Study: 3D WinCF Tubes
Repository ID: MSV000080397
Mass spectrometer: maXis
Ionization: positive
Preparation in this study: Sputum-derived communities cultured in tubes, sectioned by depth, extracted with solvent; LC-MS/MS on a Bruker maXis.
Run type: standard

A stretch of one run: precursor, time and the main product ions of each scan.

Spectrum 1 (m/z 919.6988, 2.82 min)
VERY STRONG, 60-100%	209.0761,542.8659,663.5781,786.1378
STRONG, 25-60%	142.8956,176.0321,373.0780,382.2102,681.6584,694.3550,757.7444,779.8132,790.9999,798.9478

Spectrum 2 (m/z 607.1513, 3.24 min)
VERY STRONG, 60-100%	301.0736
STRONG, 25-60%	302.0759
MEDIUM, 5-25%	146.0663,215.2287,228.0210,279.0887,323.0634,324.0635,330.0655,335.0537,342.0875,409.1667,456.1110,459.1279

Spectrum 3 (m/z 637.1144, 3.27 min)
VERY STRONG, 60-100%	301.0737,323.0547
STRONG, 25-60%	302.0779,324.0607,595.1168
MEDIUM, 5-25%	299.1142,325.0654,335.0538,386.8998,415.0182,513.0196,537.9213,632.1187,635.1261

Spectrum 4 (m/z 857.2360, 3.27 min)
VERY STRONG, 60-100%	301.0716
STRONG, 25-60%	323.0526
MEDIUM, 5-25%	262.3073,279.0871,302.0710,302.9738,303.0963,375.2120,379.6727,484.9184,508.0876,527.0378,623.1147,631.8589

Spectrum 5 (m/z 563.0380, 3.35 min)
VERY STRONG, 60-100%	293.0142
MEDIUM, 5-25%	294.0148,295.0083

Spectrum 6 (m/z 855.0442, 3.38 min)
VERY STRONG, 60-100%	314.9945
STRONG, 25-60%	293.0128
MEDIUM, 5-25%	308.9903,310.1961,315.0720,315.9983,316.9934,600.9896,606.9939,607.0768,618.9910,620.9908,621.9985,637.0035

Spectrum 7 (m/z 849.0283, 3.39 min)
VERY STRONG, 60-100%	308.9857
STRONG, 25-60%	293.0146,314.9903
MEDIUM, 5-25%	295.0034,309.9875,310.9857,315.9957,317.0022,330.9582,408.9537,578.9983,581.0049,606.9861,609.0229

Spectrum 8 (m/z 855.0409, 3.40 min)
VERY STRONG, 60-100%	314.9961
STRONG, 25-60%	293.0146
MEDIUM, 5-25%	242.0849,294.0170,308.9854,310.9929,311.9774,313.8235,316.9914,333.0144,466.9348,606.9951,618.9684,733.5193

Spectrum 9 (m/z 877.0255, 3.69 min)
VERY STRONG, 60-100%	307.0022
STRONG, 25-60%	309.0002
MEDIUM, 5-25%	308.0067,310.0125,311.0009,328.9835
WEAK, 0-5%	184.1633,635.0968

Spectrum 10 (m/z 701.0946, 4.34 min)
VERY STRONG, 60-100%	355.0440
STRONG, 25-60%	333.0633
MEDIUM, 5-25%	334.0622,356.0461,357.0446,659.1009,681.0823

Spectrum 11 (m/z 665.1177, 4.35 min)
VERY STRONG, 60-100%	355.0460
STRONG, 25-60%	333.0604
MEDIUM, 5-25%	312.0788,349.0271,351.0338,355.2643,356.0490,367.0414,422.0290,445.1746,464.9432,520.9833,646.1494,659.1247

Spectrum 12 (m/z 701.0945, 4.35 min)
VERY STRONG, 60-100%	355.0444
STRONG, 25-60%	333.0637
MEDIUM, 5-25%	334.0649,356.0439,357.0401

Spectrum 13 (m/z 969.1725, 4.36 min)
VERY STRONG, 60-100%	659.1003
STRONG, 25-60%	333.0623,355.0414,660.1011
MEDIUM, 5-25%	311.0841,312.2825,385.0564,661.1088,661.2189,681.0782,682.0651,682.1024,683.0962,776.4742

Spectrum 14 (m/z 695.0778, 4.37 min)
VERY STRONG, 60-100%	333.0617,385.0484,659.1002
STRONG, 25-60%	349.0244,355.0473,367.0371,681.0848
MEDIUM, 5-25%	120.0765,153.0628,245.0756,334.0739,385.1499,603.2136,660.1069

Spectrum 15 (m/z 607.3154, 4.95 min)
VERY STRONG, 60-100%	278.1899
STRONG, 25-60%	279.1912
MEDIUM, 5-25%	135.0017,145.9413,155.0870,232.9187,233.1327,280.1960,298.8766,357.0837,512.7442
WEAK, 0-5%	82.9424,193.0983,217.9552

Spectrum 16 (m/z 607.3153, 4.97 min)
VERY STRONG, 60-100%	278.1901
MEDIUM, 5-25%	117.0719,155.0909,191.0853,233.1319,234.1417,251.1467,256.8239,279.1949,280.1994,298.9659,342.9112,351.8663,517.7664

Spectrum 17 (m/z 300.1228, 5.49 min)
VERY STRONG, 60-100%	268.0965
STRONG, 25-60%	184.1115,212.1049
MEDIUM, 5-25%	184.1478,185.1147,213.1091,269.1000,270.0995
WEAK, 0-5%	133.8470,287.1141

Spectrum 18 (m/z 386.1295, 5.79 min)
VERY STRONG, 60-100%	229.1077
STRONG, 25-60%	230.1131,231.1233,386.1280
MEDIUM, 5-25%	84.0779,126.9713,147.0626,202.0948,203.1115,215.0902,230.0576,231.1611,293.0652,370.3334

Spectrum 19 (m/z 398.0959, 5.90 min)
VERY STRONG, 60-100%	336.1215
STRONG, 25-60%	268.0970,276.0877,298.0766,337.1263
MEDIUM, 5-25%	240.0670,241.0650,258.0798,259.0828,299.0781,316.0848,317.0837,388.0650,388.1125

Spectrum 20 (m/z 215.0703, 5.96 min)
VERY STRONG, 60-100%	184.1111,212.1089
STRONG, 25-60%	82.9805,92.8768,110.9739,182.0567,185.1139
MEDIUM, 5-25%	141.0764,152.0610,157.0904,158.1536,183.1070,212.7773,213.1109

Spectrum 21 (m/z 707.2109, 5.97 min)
VERY STRONG, 60-100%	336.1203,398.0907,416.1046
MEDIUM, 5-25%	106.1420,184.0720,212.1166,255.8916,336.0624,336.1741,336.8354,337.1205,388.0619,399.0966,477.1792

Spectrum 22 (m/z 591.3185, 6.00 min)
VERY STRONG, 60-100%	278.1921,336.1206
STRONG, 25-60%	233.1292
MEDIUM, 5-25%	143.0831,180.1410,185.0972,241.1326,265.1541,269.1049,277.9751,279.1894,391.2593,408.0489,498.1522

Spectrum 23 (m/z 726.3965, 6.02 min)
VERY STRONG, 60-100%	336.1202
MEDIUM, 5-25%	122.9294,269.1073,307.8857,311.9803,337.1114,339.1264,374.0264,437.1743,453.8015,472.9412,544.5012,553.0325,601.5149

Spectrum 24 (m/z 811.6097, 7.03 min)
VERY STRONG, 60-100%	184.0725
MEDIUM, 5-25%	86.1023,125.0011,185.0757,207.9972,341.3194,402.4429,458.9872,465.0590,502.8937,552.5327,592.7811,672.4197,811.6000

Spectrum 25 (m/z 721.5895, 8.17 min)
VERY STRONG, 60-100%	184.0723
STRONG, 25-60%	577.5189
MEDIUM, 5-25%	81.0701,134.9784,167.0473,185.0768,204.0859,217.9256,290.1193,578.5162,579.5269,580.5437,666.4761,667.4893

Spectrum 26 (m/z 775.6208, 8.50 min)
VERY STRONG, 60-100%	184.0731
MEDIUM, 5-25%	112.1141,146.9881,183.9420,186.0847,195.0039,215.1969,313.3097,320.8849,444.8147,536.5256,566.5273,661.5918,712.5026

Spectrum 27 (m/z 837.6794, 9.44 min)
VERY STRONG, 60-100%	184.0724
STRONG, 25-60%	185.0762,778.5934,780.5889
MEDIUM, 5-25%	86.0948,164.0114,496.4098,577.5125,654.6104,655.6222,781.5441,782.5573,834.6015,837.6753

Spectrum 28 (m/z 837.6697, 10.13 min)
VERY STRONG, 60-100%	184.0723
STRONG, 25-60%	780.5674,837.6639
MEDIUM, 5-25%	87.0417,87.0992,147.9895,185.0746,264.2731,291.1986,552.5128,642.6510,779.6078,781.6140,782.5779

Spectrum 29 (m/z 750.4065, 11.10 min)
VERY STRONG, 60-100%	709.3801
STRONG, 25-60%	710.3826,711.3790
MEDIUM, 5-25%	184.0750,712.3785,746.8356

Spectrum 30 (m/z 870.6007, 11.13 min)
VERY STRONG, 60-100%	203.1281
STRONG, 25-60%	145.0817,200.1231,233.1812,319.2112
MEDIUM, 5-25%	87.0433,99.0809,175.1322,261.1756,342.7560,626.4349,643.5291,868.1202,868.6323

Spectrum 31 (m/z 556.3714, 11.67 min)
VERY STRONG, 60-100%	97.0687,107.9661,118.0913,124.0935,226.9500,243.1214,270.2962,291.2003,325.9854,356.0771,414.9684,434.9237,483.1675,552.6390

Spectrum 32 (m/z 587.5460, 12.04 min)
VERY STRONG, 60-100%	587.5505
MEDIUM, 5-25%	107.0817,133.0865,158.9666,161.1571,177.9144,263.9314,311.2883,341.0173,510.0591,521.0272,568.3952,570.4255,583.5759

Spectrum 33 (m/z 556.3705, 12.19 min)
VERY STRONG, 60-100%	111.1181,133.0853,203.1268,218.9184,220.9585,226.9546,397.3337,497.4109
STRONG, 25-60%	87.0426,184.8888,205.1019,216.9206,228.2365,361.0420

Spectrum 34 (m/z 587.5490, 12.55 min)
VERY STRONG, 60-100%	587.5495
MEDIUM, 5-25%	90.9880,115.0738,117.0938,158.9661,200.9445,211.9488,217.0818,246.9215,260.9600,281.9104,318.8618,585.4189,585.4559

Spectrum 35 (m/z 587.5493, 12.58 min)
VERY STRONG, 60-100%	587.5464
MEDIUM, 5-25%	88.0479,95.0811,162.9969,172.9930,176.0656,184.8895,217.9223,255.9415,305.2952,310.3103,363.9825,455.2327,529.4964

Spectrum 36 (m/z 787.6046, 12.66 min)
VERY STRONG, 60-100%	184.0719
MEDIUM, 5-25%	145.0838,146.9804,185.0777,203.1268,227.1249,228.1526,244.1703,261.1706,277.1801,331.2488,579.5410,591.3387,787.6048

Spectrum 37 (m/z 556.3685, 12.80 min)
VERY STRONG, 60-100%	91.0578,132.9879,177.1067,181.9650,200.1837,221.1299,226.9457,241.9356,264.9563,333.1390,507.5931,553.6049,554.5649
STRONG, 25-60%	327.2067

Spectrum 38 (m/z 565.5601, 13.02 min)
VERY STRONG, 60-100%	282.2764,310.3055
STRONG, 25-60%	158.9640,226.9489,282.3139,311.3116,327.3362
MEDIUM, 5-25%	81.0659,263.1583,283.2814,299.3009,300.2834,309.3236,511.5488
